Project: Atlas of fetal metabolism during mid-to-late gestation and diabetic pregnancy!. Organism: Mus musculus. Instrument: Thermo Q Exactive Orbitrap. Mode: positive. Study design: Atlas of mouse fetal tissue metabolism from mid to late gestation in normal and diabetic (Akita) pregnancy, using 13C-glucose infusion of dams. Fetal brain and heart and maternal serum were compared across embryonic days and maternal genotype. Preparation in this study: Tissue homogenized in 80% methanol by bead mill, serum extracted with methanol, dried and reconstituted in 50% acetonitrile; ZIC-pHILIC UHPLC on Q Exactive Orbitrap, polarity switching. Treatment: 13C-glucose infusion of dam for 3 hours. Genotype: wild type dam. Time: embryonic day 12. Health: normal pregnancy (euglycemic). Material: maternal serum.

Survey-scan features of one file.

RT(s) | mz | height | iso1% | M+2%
451 | 131.0365 | 3.9e4 | - | -
454 | 185.0319 | 2.4e5 | - | -
454 | 147.0860 | 2.2e5 | - | -
454 | 130.0347 | 1.8e5 | - | -
454 | 315.1269 | 1.5e5 | - | -
454 | 130.0678 | 1.2e5 | - | -
454 | 344.1750 | 1.2e5 | - | -
454 | 271.1119 | 7.9e4 | - | -
454 | 341.1645 | 7.1e4 | - | -
454 | 517.1946 | 6.3e4 | - | -
454 | 86.0514 | 5.4e4 | - | -
454 | 762.2423 | 5.3e4 | - | -
454 | 250.0914 | 4.7e4 | - | -
457 | 269.1052 | 2.3e5 | - | -
457 | 274.1219 | 1.6e5 | - | -
457 | 155.0422 | 1.4e5 | - | -
457 | 173.0916 | 1.2e5 | - | -
457 | 238.0915 | 1.2e5 | - | -
457 | 270.1086 | 1.1e5 | - | -
457 | 160.1080 | 9.9e4 | - | -
457 | 434.1424 | 9.9e4 | - | -
457 | 204.1335 | 8.5e4 | - | -
457 | 278.1240 | 7.2e4 | - | -
457 | 186.0352 | 5.8e4 | - | -
457 | 336.1866 | 5.8e4 | - | -
457 | 102.0745 | 4.5e4 | - | -
460 | 130.0552 | 9.9e4 | - | -
460 | 161.1278 | 9.6e4 | - | -
460 | 214.1374 | 8.6e4 | - | -
460 | 143.1179 | 7.8e4 | - | -
460 | 317.0944 | 7.7e4 | - | -
460 | 310.0557 | 7.3e4 | - | -
460 | 136.0213 | 6.3e4 | - | -
460 | 363.1492 | 5.9e4 | - | -
460 | 146.0810 | 3.5e4 | - | -
463 | 456.0579 | 1.3e5 | - | -
463 | 119.1179 | 1.1e5 | - | -
463 | 209.1209 | 1.0e5 | - | -
463 | 517.1271 | 9.8e4 | - | -
463 | 152.0470 | 9.7e4 | - | -
